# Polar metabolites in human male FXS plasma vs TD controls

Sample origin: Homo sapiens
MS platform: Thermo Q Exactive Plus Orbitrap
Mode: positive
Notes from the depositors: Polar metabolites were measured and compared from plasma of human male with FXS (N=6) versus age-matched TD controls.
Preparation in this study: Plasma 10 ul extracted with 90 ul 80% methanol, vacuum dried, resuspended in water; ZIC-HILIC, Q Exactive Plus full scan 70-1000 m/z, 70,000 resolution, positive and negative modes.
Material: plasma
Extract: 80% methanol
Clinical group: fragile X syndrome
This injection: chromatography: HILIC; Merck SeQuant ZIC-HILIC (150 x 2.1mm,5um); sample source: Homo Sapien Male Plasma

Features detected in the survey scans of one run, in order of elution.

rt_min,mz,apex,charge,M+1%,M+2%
6.44,133.133,5.4e4,-,-,-
6.46,217.154,3.0e5,-,-,-
6.46,284.196,1.3e5,-,-,-
6.46,222.108,1.0e5,-,-,-
6.46,246.181,9.7e4,-,-,-
6.46,177.087,8.4e4,-,-,-
6.46,320.143,6.6e4,-,-,-
6.46,220.108,6.1e4,-,-,-
6.46,142.122,6.0e4,-,-,-
6.49,160.108,2.5e5,-,-,-
6.49,196.064,1.6e5,-,-,-
6.49,214.099,1.2e5,-,-,-
6.49,208.133,1.1e5,-,-,-
6.49,212.084,9.9e4,-,-,-
6.49,112.100,9.6e4,-,-,-
6.49,156.149,8.8e4,-,-,-
6.49,177.123,8.7e4,-,-,-
6.49,147.076,8.2e4,-,-,-
6.49,179.081,8.2e4,-,-,-
6.49,73.078,7.6e4,-,-,-
6.49,161.092,7.1e4,-,-,-
6.49,120.093,6.2e4,-,-,-
6.49,118.045,6.0e4,-,-,-
6.49,114.105,4.2e4,-,-,-
6.51,160.133,3.4e5,-,-,-
6.51,156.113,1.7e5,-,-,-
6.51,192.113,1.4e5,-,-,-
6.51,316.189,1.4e5,-,-,-
6.51,147.047,9.1e4,-,-,-
6.51,157.170,5.2e4,-,-,-
6.51,118.105,4.6e4,-,-,-
6.53,140.082,2.0e5,-,-,-
6.53,151.086,1.5e5,-,-,-
6.53,150.112,1.0e5,-,-,-
6.53,133.076,8.7e4,-,-,-
6.53,174.112,8.6e4,-,-,-
6.53,177.138,7.6e4,-,-,-
6.53,212.086,7.0e4,-,-,-
6.53,164.074,5.5e4,-,-,-
6.56,143.081,3.2e5,-,-,-
6.56,520.508,1.1e5,-,-,-
6.56,152.057,9.9e4,-,-,-
6.56,119.092,7.6e4,-,-,-
6.56,179.118,7.0e4,-,-,-
6.58,703.573,6.2e4,-,-,-
6.61,114.111,2.9e5,-,-,-
6.61,191.102,2.5e5,-,-,-
6.61,114.078,7.8e4,-,-,-
6.63,381.079,1.2e5,-,-,-
6.63,268.186,1.1e5,-,-,-
6.63,212.105,9.1e4,-,-,-
6.65,116.080,3.0e5,-,-,-
6.65,255.155,2.1e5,-,-,-
6.65,220.093,2.1e5,-,-,-
6.65,327.158,1.9e5,-,-,-
6.65,239.160,1.1e5,-,-,-
6.65,297.079,1.0e5,-,-,-
6.65,142.105,9.9e4,-,-,-
6.65,71.062,8.6e4,-,-,-
6.65,200.139,7.3e4,-,-,-
6.68,116.077,4.5e5,-,-,-
6.68,116.061,4.0e5,-,-,-
6.68,172.116,3.3e5,-,-,-
6.68,97.992,3.2e5,-,-,-
6.68,139.086,3.1e5,-,-,-
6.68,210.196,2.9e5,-,-,-
6.68,194.129,2.7e5,-,-,-
6.68,170.129,2.2e5,-,-,-
6.68,79.042,2.2e5,-,-,-
6.68,181.097,1.9e5,-,-,-
6.68,120.102,1.8e5,-,-,-
6.68,120.084,1.7e5,-,-,-
6.68,235.128,1.7e5,-,-,-
6.68,277.061,1.7e5,-,-,-
6.68,311.021,1.7e5,-,-,-
6.68,142.134,1.6e5,-,-,-
6.68,232.040,1.6e5,-,-,-
6.68,193.097,1.6e5,-,-,-
6.68,245.149,1.6e5,-,-,-
6.68,197.128,1.5e5,-,-,-
6.68,191.081,1.4e5,-,-,-
6.68,225.123,1.3e5,-,-,-
6.68,310.107,1.3e5,-,-,-
6.68,156.102,1.3e5,-,-,-
6.68,163.086,1.2e5,-,-,-
6.68,151.097,1.2e5,-,-,-
6.68,150.102,1.2e5,-,-,-
6.68,210.123,1.0e5,-,-,-
6.68,178.097,9.6e4,-,-,-
6.68,228.134,9.5e4,-,-,-
6.68,190.097,9.3e4,-,-,-
6.68,222.123,8.9e4,-,-,-
6.68,261.120,8.4e4,-,-,-
6.68,201.160,7.8e4,-,-,-
6.68,175.086,7.5e4,-,-,-
6.68,202.108,7.2e4,-,-,-
6.68,215.139,7.0e4,-,-,-
6.70,194.048,4.3e5,-,-,-
6.70,231.134,2.9e5,-,-,-
6.70,167.154,2.7e5,-,-,-
